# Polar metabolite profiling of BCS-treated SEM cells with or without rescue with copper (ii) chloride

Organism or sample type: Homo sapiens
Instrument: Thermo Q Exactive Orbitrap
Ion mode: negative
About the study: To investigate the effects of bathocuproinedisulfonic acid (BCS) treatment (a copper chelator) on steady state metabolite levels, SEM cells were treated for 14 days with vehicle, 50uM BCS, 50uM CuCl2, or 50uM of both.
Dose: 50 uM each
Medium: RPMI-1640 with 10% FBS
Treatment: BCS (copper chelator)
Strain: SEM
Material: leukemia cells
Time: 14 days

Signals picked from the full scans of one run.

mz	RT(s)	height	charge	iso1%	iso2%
425.038	606	1.6e5	-	-	-
146.982	606	1.4e5	-	-	-
259.023	606	1.4e5	-	-	-
380.053	606	1.1e5	-	-	-
183.103	606	1.0e5	-	-	-
424.042	606	9.9e4	-	-	-
382.081	607	3.4e5	-	-	-
425.003	607	2.2e5	-	-	-
245.030	607	1.0e6	1	12	-
133.014	607	3.8e5	-	-	-
147.024	607	2.3e5	-	-	-
364.070	607	2.2e5	-	-	-
231.015	607	1.3e5	-	-	-
584.124	607	1.1e5	-	-	-
423.039	608	3.4e5	-	-	-
99.009	609	1.4e6	1	5	-
124.023	609	1.8e5	-	-	-
361.040	609	1.3e5	-	-	-
169.016	609	1.1e5	-	-	-
321.064	610	2.3e5	-	-	-
323.029	610	1.5e5	-	-	-
89.024	610	1.7e6	-	-	-
303.053	610	8.7e5	-	-	-
73.029	610	7.0e5	-	-	-
364.057	610	6.2e5	-	-	-
346.046	610	4.0e5	-	-	-
294.994	610	3.3e5	-	-	-
197.009	610	2.5e5	-	-	-
335.043	610	2.4e5	-	-	-
251.004	610	2.2e5	-	-	-
103.040	610	2.1e5	-	-	-
302.057	610	1.7e5	-	-	-
281.028	610	1.6e5	-	-	-
362.042	610	1.2e5	-	-	-
188.982	610	1.1e5	-	-	-
405.029	611	1.8e5	-	-	-
441.046	611	1.4e5	-	-	-
152.981	612	3.8e5	-	-	-
441.050	612	2.4e5	-	-	-
218.039	612	1.7e5	-	-	-
173.026	612	1.6e5	-	-	-
346.056	612	1.6e5	-	-	-
343.029	612	1.5e5	-	-	-
466.002	612	1.3e5	-	-	-
273.038	612	9.7e4	-	-	-
397.043	613	4.4e5	-	-	-
258.039	613	2.3e5	-	-	-
389.057	613	1.5e5	-	-	-
341.033	613	1.4e5	-	-	-
417.048	613	1.3e5	1	13	-
379.033	613	3.9e5	1	15	-
403.033	613	2.9e5	1	16	-
302.534	613	2.7e5	-	-	-
179.020	613	2.5e5	-	-	-
371.047	613	2.4e5	-	-	-
385.022	613	2.2e5	1	12	-
139.004	613	2.1e5	-	-	-
409.062	613	1.9e5	-	-	-
435.058	613	1.8e5	-	-	-
239.020	613	1.7e5	-	-	-
319.048	613	1.7e5	-	-	-
253.050	613	1.7e5	-	-	-
313.004	613	1.5e5	-	-	-
396.047	613	1.4e5	-	-	-
378.036	613	1.2e5	-	-	-
381.014	613	1.1e5	-	-	-
361.018	614	2.8e5	-	-	-
113.024	615	6.2e5	-	-	-
195.030	615	3.1e5	-	-	-
396.970	615	2.2e5	-	-	-
168.991	615	1.9e5	-	-	-
177.041	615	1.3e5	-	-	-
180.989	615	1.1e5	-	-	-
390.982	616	3.3e5	-	-	-
155.035	616	1.3e5	-	-	-
448.005	617	1.1e5	-	-	-
157.014	618	5.6e5	-	-	-
613.143	618	4.0e5	1	26	5
341.073	618	3.9e5	-	-	-
372.971	619	2.6e5	-	-	-
481.039	619	2.4e5	2	54	-
321.026	620	3.1e5	-	-	-
367.089	620	2.5e5	-	-	-
231.051	621	1.4e6	1	10	-
173.009	621	5.2e5	-	-	-
207.051	621	1.7e5	-	-	-
189.041	621	1.6e5	-	-	-
249.025	621	1.5e5	-	-	-
381.543	621	1.2e5	-	-	-
251.997	621	9.8e4	-	-	-
311.062	622	1.6e5	-	-	-
173.046	622	1.3e5	-	-	-
273.073	622	1.3e5	-	-	-
146.025	622	1.2e5	-	-	-
514.932	623	1.8e5	1	27	-
492.950	623	1.8e5	-	-	-
154.981	624	1.3e6	1	7	5
101.024	624	1.2e6	-	-	-
200.974	624	7.9e5	-	-	-
335.062	624	2.2e5	-	-	-
407.028	624	2.0e5	-	-	-
279.015	624	1.4e5	-	-	-
232.964	624	1.4e5	-	-	-
453.089	624	1.4e5	-	-	-
232.046	624	1.3e5	-	-	-
122.482	624	1.2e5	-	-	-
216.969	624	1.1e5	-	-	-
247.031	625	3.7e5	-	-	-
207.015	625	1.2e6	1	7	-
265.057	625	3.3e5	-	-	-
267.953	625	2.9e5	-	-	-
641.946	625	2.7e5	-	-	-
201.982	625	1.5e5	-	-	-
127.040	625	1.4e5	-	-	-
245.958	625	1.2e5	-	-	-
79.957	625	1.1e5	-	-	-
475.976	625	1.0e5	-	-	-
295.046	625	1.0e5	-	-	-
453.994	626	3.1e5	1	16	-
228.997	627	2.1e5	-	-	-
142.999	627	1.8e5	-	-	-
198.954	627	1.8e5	-	-	-
297.025	627	1.7e5	-	-	-
231.028	627	1.7e5	-	-	-
755.081	627	1.6e5	-	-	-
180.989	627	1.1e5	-	-	-
153.019	627	1.0e5	-	-	-
388.967	627	1.0e5	-	-	-
347.040	628	7.8e5	1	14	2
258.921	628	2.1e5	-	-	-
183.030	628	1.3e5	-	-	-
124.988	628	1.3e5	-	-	-
99.045	628	1.1e5	-	-	-
401.073	629	1.3e5	-	-	-
171.030	630	4.0e5	-	-	-
210.972	630	1.1e5	-	-	-
154.015	630	1.0e5	-	-	-
172.958	631	8.6e5	-	-	-
140.012	631	5.4e5	-	-	-
118.051	631	1.5e5	-	-	-
162.041	631	1.2e5	-	-	-
288.950	632	1.2e5	-	-	-
458.903	633	1.3e6	1	17	49
295.885	633	7.6e5	1	8	83
242.031	633	4.9e5	-	-	-
154.947	633	3.3e5	-	-	-
299.880	633	1.5e5	-	-	-
232.925	633	1.4e5	-	-	-
223.046	633	1.4e5	-	-	-
188.982	633	1.3e5	-	-	-
379.089	633	9.9e4	-	-	-
241.035	633	9.8e4	-	-	-
391.089	634	3.8e5	-	-	-
227.020	634	3.5e5	-	-	-
409.099	634	3.4e5	1	18	-
173.082	634	1.3e5	-	-	-
205.047	636	6.0e5	-	-	-
182.010	636	5.7e5	1	21	-
349.078	636	2.1e5	-	-	-
359.062	636	1.6e5	-	-	-
168.030	636	1.2e5	-	-	-
229.012	636	1.1e5	-	-	-
361.007	637	2.6e5	-	-	-
333.060	637	1.4e6	1	10	-
144.030	637	1.1e6	-	-	-
205.036	637	5.6e5	-	-	-
194.007	637	3.1e5	-	-	-
182.046	637	2.4e5	-	-	-
282.034	637	1.5e5	-	-	-
241.031	637	1.5e5	-	-	-
114.020	637	1.2e5	-	-	-
362.037	637	1.1e5	-	-	-
283.030	638	5.9e5	1	6	-
258.062	638	2.8e5	-	-	-
256.046	638	1.5e5	-	-	-
343.043	638	1.3e5	1	23	-
127.004	639	9.3e5	-	-	-
126.020	639	8.8e5	-	-	-
221.030	639	8.1e5	-	-	-
143.046	639	6.6e5	-	-	-
170.010	639	5.3e5	-	-	-
220.046	639	3.0e5	-	-	-
110.025	639	3.0e5	-	-	-
280.978	639	3.0e5	-	-	-
251.041	639	3.0e5	-	-	-
307.067	639	2.9e5	-	-	-
319.067	639	2.2e5	-	-	-
272.041	639	2.1e5	-	-	-
215.033	639	1.7e5	-	-	-
360.075	639	1.7e5	-	-	-
238.036	639	1.7e5	-	-	-
100.040	639	1.6e5	-	-	-
98.967	639	1.5e5	-	-	-
262.057	639	1.4e5	-	-	-
405.068	639	1.4e5	-	-	-
353.090	639	1.3e5	-	-	-
255.062	639	1.3e5	-	-	-
226.036	639	1.3e5	-	-	-
140.035	639	1.1e5	-	-	-
92.022	639	1.1e5	-	-	-
158.046	639	1.1e5	-	-	-
395.027	640	2.8e5	-	-	-
302.052	640	2.4e5	-	-	-
293.069	640	2.1e5	-	-	-
254.031	640	1.3e5	-	-	-
395.064	640	1.3e5	-	-	-
177.004	640	1.4e6	-	-	-
259.022	640	1.3e6	1	7	28
364.057	640	1.2e6	-	-	-
187.025	640	7.4e5	-	-	-
362.006	640	7.2e5	-	-	-
175.025	640	7.1e5	-	-	-
351.038	640	7.1e5	1	17	-
235.046	640	6.5e5	1	9	-
377.018	640	4.9e5	1	12	-
337.042	640	4.9e5	1	11	-
125.024	640	4.1e5	-	-	-
198.986	640	3.3e5	-	-	-
233.030	640	3.2e5	-	-	-
239.077	640	2.7e5	-	-	-
351.074	640	2.7e5	-	-	-
358.956	640	2.6e5	-	-	-
321.028	640	2.5e5	-	-	-
393.012	640	2.5e5	-	-	-
204.999	640	2.2e5	-	-	-
185.046	640	1.8e5	-	-	-
159.030	640	1.4e5	-	-	-
84.009	640	1.4e5	-	-	-
397.080	640	1.4e5	-	-	-
205.052	640	1.3e5	-	-	-
372.020	640	1.3e5	1	15	-
198.041	640	1.2e5	-	-	-
225.062	640	1.1e5	-	-	-
123.902	640	1.0e5	-	-	-
113.061	640	9.8e4	-	-	-
169.098	640	9.7e4	-	-	-
407.084	641	6.4e5	1	17	-
359.120	641	6.1e5	-	-	-
367.106	641	3.8e5	-	-	-
91.022	642	1.7e6	-	-	-
134.018	642	1.6e6	-	-	-
206.031	642	6.6e5	-	-	-
201.038	642	5.5e5	-	-	-
141.019	642	2.8e5	-	-	-
396.971	642	2.2e5	-	-	-
350.042	642	2.1e5	-	-	-
376.998	642	1.8e5	-	-	-
189.004	642	1.7e5	-	-	-
398.980	642	1.4e5	-	-	-
143.035	642	1.4e5	-	-	-
437.035	642	1.4e5	-	-	-
348.025	643	1.2e5	-	-	-
320.067	643	6.0e5	-	-	-
349.022	643	5.3e5	-	-	-
318.015	643	5.0e5	-	-	-
263.041	643	4.3e5	1	14	-
235.992	643	2.0e5	-	-	-
299.015	643	1.9e5	-	-	-
167.035	643	1.8e5	-	-	-
247.027	643	1.6e5	-	-	-
219.036	643	1.4e5	-	-	-
133.008	643	1.3e5	-	-	-
376.021	643	1.3e5	-	-	-
363.057	643	1.2e5	-	-	-
286.038	643	1.2e5	-	-	-
236.988	645	9.5e5	1	3	-
314.965	645	5.5e5	1	14	-
71.014	645	3.9e5	-	-	-
221.013	645	2.0e5	-	-	-
198.004	645	1.4e5	-	-	-
304.032	645	1.2e5	-	-	-
362.085	645	1.1e5	-	-	-
170.994	646	8.5e5	-	-	-
274.025	646	5.9e5	-	-	-
305.032	646	5.5e5	1	15	-
307.048	646	4.6e5	1	12	-
333.028	646	2.5e5	-	-	-
308.992	646	2.4e5	-	-	-
313.969	646	1.7e5	-	-	-
277.037	646	1.6e5	-	-	-
88.004	646	1.5e5	-	-	-
395.083	646	1.5e5	-	-	-
274.057	646	1.2e5	-	-	-
219.015	646	1.0e5	-	-	-
163.113	648	2.0e5	-	-	-
389.074	648	1.6e5	-	-	-
260.049	648	1.3e5	-	-	-
141.092	648	9.8e4	-	-	-
273.073	649	1.6e5	-	-	-
445.053	649	4.3e5	1	14	-
78.959	649	1.8e5	-	-	-
145.014	649	1.5e5	-	-	-
174.947	649	1.4e5	-	-	-
345.059	649	1.3e5	-	-	-
133.021	649	1.2e5	-	-	-
91.022	651	1.6e6	-	-	-
96.970	651	1.2e6	-	-	-
245.030	651	8.7e5	-	-	-
185.009	651	5.5e5	-	-	-
258.921	651	1.6e5	-	-	-
199.098	651	1.1e5	-	-	-
259.046	652	1.2e6	-	-	-
168.991	652	1.1e6	-	-	-
293.052	652	4.6e5	-	-	-
228.051	652	2.9e5	-	-	-
437.979	652	2.2e5	-	-	-
290.037	652	1.2e5	-	-	-
146.009	652	1.0e5	-	-	-
303.036	653	1.6e5	-	-	-
241.035	653	1.1e5	-	-	-
305.051	654	4.1e5	-	-	-
193.992	654	3.8e5	-	-	-
409.099	654	2.5e5	1	23	-
201.041	654	1.8e5	-	-	-
377.073	654	1.6e5	-	-	-
232.925	654	1.2e5	-	-	-
133.087	654	1.1e5	-	-	-
246.034	654	1.0e5	-	-	-
173.958	654	9.9e4	-	-	-
436.976	655	1.1e6	-	-	-
211.025	655	2.2e5	-	-	-
259.057	655	1.9e5	-	-	-
203.020	655	1.9e5	-	-	-
564.965	655	1.5e5	-	-	-
123.045	655	1.4e5	-	-	-
139.040	655	1.4e5	-	-	-
353.052	655	1.0e5	-	-	-
351.057	655	1.0e5	-	-	-
393.067	655	1.0e5	-	-	-
294.994	655	1.0e5	-	-	-
461.037	656	1.3e5	-	-	-
348.026	656	1.2e5	-	-	-
91.022	657	1.8e6	-	-	-
161.009	657	1.2e6	-	-	-
149.009	657	1.1e6	-	-	-
88.988	657	5.4e5	-	-	-
349.022	657	4.5e5	1	12	-
119.035	657	3.7e5	-	-	-
142.999	657	1.4e5	-	-	-
425.039	657	1.4e5	-	-	-
150.002	657	1.3e5	-	-	-
192.023	657	1.2e5	-	-	-
289.033	658	1.5e6	-	-	-
377.016	658	4.9e5	1	14	-
401.017	658	3.9e5	1	24	-
395.019	658	1.4e5	1	11	-
480.982	658	1.2e5	-	-	-
95.014	658	1.1e5	-	-	-
155.071	658	9.6e4	-	-	-
497.055	659	3.2e5	1	17	-
519.037	659	1.6e5	-	-	-
392.016	660	7.5e5	-	-	-
151.040	660	5.9e5	-	-	-
135.024	660	5.4e5	-	-	-
459.001	660	5.4e5	1	19	-
157.012	660	4.6e5	-	-	-
193.035	660	2.9e5	-	-	-
365.017	660	2.8e5	1	6	-
378.037	660	2.0e5	-	-	-
201.004	660	1.9e5	-	-	-
463.053	660	1.7e5	-	-	-
249.150	660	1.6e5	-	-	-
445.005	660	1.6e5	-	-	-
406.032	660	1.5e5	-	-	-
326.974	660	1.4e5	-	-	-
139.004	660	1.4e5	-	-	-
400.021	660	1.1e5	-	-	-
376.020	660	1.1e5	-	-	-
228.984	660	1.1e5	-	-	-
226.036	660	1.0e5	-	-	-
237.025	660	1.0e5	-	-	-
170.028	660	1.0e5	-	-	-
99.045	660	9.9e4	-	-	-
379.033	661	7.6e5	1	16	-
310.989	661	5.0e5	1	7	-
407.028	661	4.1e5	-	-	-
422.976	661	1.9e5	-	-	-
437.019	661	1.6e6	1	18	3
143.108	661	1.6e6	-	-	-
115.076	661	1.2e6	1	7	-
220.179	661	5.8e5	-	-	-
157.087	661	3.7e5	-	-	-
307.048	661	3.5e5	1	16	-
233.155	661	2.9e5	-	-	-
223.028	661	2.7e5	-	-	-
362.993	661	2.0e5	1	20	-
309.992	661	1.9e5	-	-	-
74.991	661	1.9e5	-	-	-
72.993	661	1.8e5	-	-	-
170.958	661	1.8e5	-	-	-
474.974	661	1.5e5	-	-	-
466.987	661	1.3e5	-	-	-
423.256	661	1.0e5	-	-	-
145.123	661	1.0e5	-	-	-
228.997	663	6.1e5	-	-	-
279.053	663	3.2e5	1	7	-
239.004	663	2.7e5	-	-	-
272.041	663	2.3e5	-	-	-
350.042	663	2.2e5	-	-	-
99.009	663	2.0e5	-	-	-
